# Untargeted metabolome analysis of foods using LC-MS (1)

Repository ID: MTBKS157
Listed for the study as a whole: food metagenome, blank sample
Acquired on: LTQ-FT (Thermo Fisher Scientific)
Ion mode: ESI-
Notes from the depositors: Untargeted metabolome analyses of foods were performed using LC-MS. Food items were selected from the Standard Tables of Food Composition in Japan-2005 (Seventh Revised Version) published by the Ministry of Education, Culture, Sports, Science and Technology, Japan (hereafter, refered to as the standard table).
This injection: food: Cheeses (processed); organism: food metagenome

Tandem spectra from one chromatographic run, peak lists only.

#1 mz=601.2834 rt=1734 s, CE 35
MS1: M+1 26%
++++, >50%: 583.285. +++, 15-50%: 454.273 472.404 584.372. ++, 4-15%: 339.244 357.333 436.223 566.421. +, <4%: 240.210 337.143 340.371 355.273 373.219 455.264 485.369 486.350 565.376 571.510.

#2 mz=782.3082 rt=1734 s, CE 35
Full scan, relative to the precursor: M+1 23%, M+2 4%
++++, >50%: 684.404 685.425. +++, 15-50%: 397.326 526.365 651.310. ++, 4-15%: 398.374 508.369 527.453 609.310 624.327 640.482 641.561 642.432 652.362 666.377 667.437 740.376 741.356 764.336 765.373. +, <4%: 395.319 509.378 511.393 553.413 554.478 598.466 610.351 615.405 625.356 643.567 649.438 660.413 661.453 668.433 766.448.

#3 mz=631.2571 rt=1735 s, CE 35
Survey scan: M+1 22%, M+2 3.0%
++++, >50%: 613.332 614.337. +++, 15-50%: 595.276. ++, 4-15%: 467.262 596.337. +, <4%: 369.296 370.325 387.430 468.347.

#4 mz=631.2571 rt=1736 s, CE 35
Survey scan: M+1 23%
++++, >50%: 613.339. +++, 15-50%: 595.413. ++, 4-15%: 369.306 467.271.

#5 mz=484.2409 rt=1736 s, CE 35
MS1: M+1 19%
++++, >50%: 355.250. +++, 15-50%: 337.246. ++, 4-15%: 227.149 238.154 293.291 294.294. +, <4%: 145.931 239.167 309.299 440.444 466.349.

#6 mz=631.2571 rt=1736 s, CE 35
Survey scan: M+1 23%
++++, >50%: 613.327 614.311. ++, 4-15%: 467.293 595.295 596.301. +, <4%: 369.233 370.404 468.285.

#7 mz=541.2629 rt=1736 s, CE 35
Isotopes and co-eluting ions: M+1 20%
++++, >50%: 412.287. +++, 15-50%: 394.318. ++, 4-15%: 281.157 284.218 311.269 366.245. +, <4%: 266.277 351.325 371.225 497.415 523.551 524.346.

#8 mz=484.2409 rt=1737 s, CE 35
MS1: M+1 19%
++++, >50%: 355.293. +++, 15-50%: 337.246 356.352. ++, 4-15%: 227.198 238.087 293.354 294.269. +, <4%: 146.052 239.076 274.304 295.281 309.337 338.212 440.344 466.329.

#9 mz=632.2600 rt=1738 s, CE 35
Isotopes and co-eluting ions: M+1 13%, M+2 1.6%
++++, >50%: 613.346. +++, 15-50%: 595.313 614.312. ++, 4-15%: 467.291 596.357. +, <4%: 369.273 387.373 468.286.

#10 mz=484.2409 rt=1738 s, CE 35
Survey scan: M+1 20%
++++, >50%: 355.297. +++, 15-50%: 337.224 356.283. ++, 4-15%: 227.222 238.222 293.328 294.281. +, <4%: 146.074 239.265 295.316 309.275 338.307 440.373 466.276.

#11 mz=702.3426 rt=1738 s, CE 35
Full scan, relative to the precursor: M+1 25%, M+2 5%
++++, >50%: 397.289 526.350 684.395. +++, 15-50%: 508.310 529.413 571.356 660.436 685.501. ++, 4-15%: 241.285 251.063 284.222 380.359 395.265 415.280 484.382 553.228 666.315 667.336 672.409. +, <4%: 224.200 266.263 335.273 353.295 355.281 379.431 464.421 491.457 509.338 511.316 544.494 587.371 640.497 642.323 654.507 658.393 683.381.

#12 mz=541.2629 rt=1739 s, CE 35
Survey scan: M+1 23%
++++, >50%: 412.295. +++, 15-50%: 394.266. ++, 4-15%: 281.162 284.241 311.290 366.348. +, <4%: 238.023 242.054 266.214 351.400 371.284 497.386 524.088.

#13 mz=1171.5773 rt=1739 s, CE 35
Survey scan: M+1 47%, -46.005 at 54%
++++, >50%: 987.093 1152.520 1153.479. +++, 15-50%: 686.463 728.148 885.529 948.344 1024.777 1031.977 1073.803 1109.499 1151.326. ++, 4-15%: 636.022 653.437 655.423 857.211 1108.850.

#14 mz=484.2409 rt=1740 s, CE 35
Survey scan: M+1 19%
++++, >50%: 355.274. +++, 15-50%: 337.206 356.305. ++, 4-15%: 227.221 238.128 293.322 294.269 338.268. +, <4%: 146.042 228.279 239.095 295.344 309.257 310.344 440.305 466.309.

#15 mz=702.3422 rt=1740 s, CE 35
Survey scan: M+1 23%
++++, >50%: 397.363 526.425 684.360. +++, 15-50%: 508.373 529.295 571.416 660.429 685.475. ++, 4-15%: 241.053 284.201 335.209 353.271 380.370 395.197 415.374 509.348 666.302 667.496 672.400. +, <4%: 251.246 266.243 311.329 377.161 464.425 484.357 491.486 544.421 553.417 555.367 612.222 622.497 640.436 642.491 654.419 657.532 658.411.

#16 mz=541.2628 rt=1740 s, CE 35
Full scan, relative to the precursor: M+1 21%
++++, >50%: 412.316. +++, 15-50%: 394.232. ++, 4-15%: 284.207 311.343 366.242. +, <4%: 266.194 281.152 351.361 371.274 497.495 524.253.

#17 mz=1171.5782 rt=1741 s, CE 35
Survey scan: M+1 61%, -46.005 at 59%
++++, >50%: 416.344 1010.292 1153.593 1154.410. +++, 15-50%: 654.759 750.913 843.422 883.718 899.600 1008.369 1023.976 1028.638 1029.844 1056.047 1062.628 1073.339 1091.466 1128.404 1136.360 1141.367 1152.474. ++, 4-15%: 678.768.

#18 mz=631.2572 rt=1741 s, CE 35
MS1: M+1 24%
++++, >50%: 614.277 615.301. +++, 15-50%: 597.442. ++, 4-15%: 469.285 596.507. +, <4%: 369.285 370.297 371.354 467.458 468.290 595.495.

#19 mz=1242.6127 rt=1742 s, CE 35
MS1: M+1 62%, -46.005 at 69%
++++, >50%: 1177.848. +++, 15-50%: 803.188 1113.656 1126.634 1176.967 1178.783 1212.719 1224.722. ++, 4-15%: 441.237 562.523 577.237 593.356 626.176 768.876 772.474 774.533 902.422 941.293 972.059 982.388 998.678 1047.618 1052.454 1088.438 1096.636 1144.222 1149.511 1180.735 1198.467 1207.450 1208.640 1209.901 1210.720 1211.429 1223.624 1226.960.

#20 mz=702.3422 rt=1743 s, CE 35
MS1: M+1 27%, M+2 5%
++++, >50%: 397.297 526.356 571.428 684.379. +++, 15-50%: 508.368 529.336 660.495 685.433. ++, 4-15%: 241.191 284.126 335.133 380.329 395.295 666.361 667.352 672.485. +, <4%: 249.234 251.088 266.230 353.229 377.266 415.351 464.487 491.303 509.302 511.202 537.401 544.285 553.378 573.514 587.433 640.497 642.451 654.536 658.478 683.192.

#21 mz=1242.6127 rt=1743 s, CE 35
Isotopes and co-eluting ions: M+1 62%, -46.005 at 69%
++++, >50%: 1178.955 1225.536. +++, 15-50%: 658.454 724.810 1081.388 1114.487 1143.916 1153.688 1176.596 1212.987 1224.798 1226.641 1227.560. ++, 4-15%: 577.407 667.379 740.582 767.569 789.422 1110.814 1113.370 1145.122 1179.687 1198.881 1200.490 1207.333 1208.423.

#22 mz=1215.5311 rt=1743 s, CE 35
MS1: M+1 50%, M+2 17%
++++, >50%: 988.580 1117.561. +++, 15-50%: 841.466 859.563. ++, 4-15%: 618.494 772.544 790.507 797.574 829.519 987.942. +, <4%: 570.191 600.383 662.235 747.490 815.623 876.413 877.580 919.760 958.157 970.458 1099.658 1197.654.

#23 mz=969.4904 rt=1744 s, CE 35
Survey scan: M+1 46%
++++, >50%: 928.504 929.145 951.472. +++, 15-50%: 700.488 908.633 916.444 917.105 925.601 937.870. ++, 4-15%: 807.625 854.445 871.454 907.624 917.977 921.600 926.998 939.785 952.459. +, <4%: 455.495 591.127 610.649 621.245 691.055 717.408 718.455 771.314 776.608 791.138 797.287 827.173 836.482 902.090 910.079 929.831 936.690 940.972.

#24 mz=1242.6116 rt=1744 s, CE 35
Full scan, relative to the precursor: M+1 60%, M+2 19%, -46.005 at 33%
++++, >50%: 1143.833 1177.802 1178.765 1198.162 1223.695 1224.560 1226.667. +++, 15-50%: 571.077 689.804 756.650 773.542 774.485 1014.359 1022.319 1180.917 1199.796 1206.827 1209.668. ++, 4-15%: 559.370 647.522 691.564 767.869 882.241 892.836 961.752 992.656 1028.957 1110.688 1144.678 1183.766 1200.478 1221.534. +, <4%: 1069.707.

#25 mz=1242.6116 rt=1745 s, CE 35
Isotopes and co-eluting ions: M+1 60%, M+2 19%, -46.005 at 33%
++++, >50%: 675.340 1044.253 1081.786 1179.692 1224.585 1226.385. +++, 15-50%: 531.124 589.093 1114.593 1145.604 1177.452 1178.867 1212.913.

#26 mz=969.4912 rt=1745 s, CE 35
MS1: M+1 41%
++++, >50%: 928.896 951.438. ++, 4-15%: 700.467 881.585 916.550 917.172 920.845 929.912 934.817 938.220 939.581 952.478. +, <4%: 294.252 458.563 537.499 581.653 610.492 621.299 722.374 735.367 767.534 787.197 788.254 790.905 806.604 813.061 854.431 865.527 879.970 909.628 917.928 921.831 925.197 925.852 927.951 948.039.

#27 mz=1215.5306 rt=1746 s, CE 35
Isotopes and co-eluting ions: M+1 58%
++++, >50%: 988.493 1117.546. +++, 15-50%: 841.603 859.502. ++, 4-15%: 790.505 797.508 829.537. +, <4%: 600.335 618.456 772.552 815.533 876.530 877.549 958.479 970.534 1068.665 1099.559 1196.437 1197.616.

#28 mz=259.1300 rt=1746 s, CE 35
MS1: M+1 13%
++++, >50%: 241.098. ++, 4-15%: 128.022 130.058.

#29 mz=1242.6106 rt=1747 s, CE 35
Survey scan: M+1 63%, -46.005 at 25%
++++, >50%: 1177.692. +++, 15-50%: 674.242 773.391 1044.228 1094.214 1096.239 1124.351 1137.478 1180.558 1210.642 1223.503 1224.869. ++, 4-15%: 561.276 589.182 1088.650 1109.505 1178.798 1206.497 1209.728.

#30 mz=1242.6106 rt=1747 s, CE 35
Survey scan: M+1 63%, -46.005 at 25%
++++, >50%: 622.045 626.090 1136.887 1145.594 1177.969 1178.892 1225.825. +++, 15-50%: 556.445 590.612 681.101 781.347 853.290 882.524 981.482 1050.935 1127.982 1206.579 1212.100 1226.926. ++, 4-15%: 877.426.
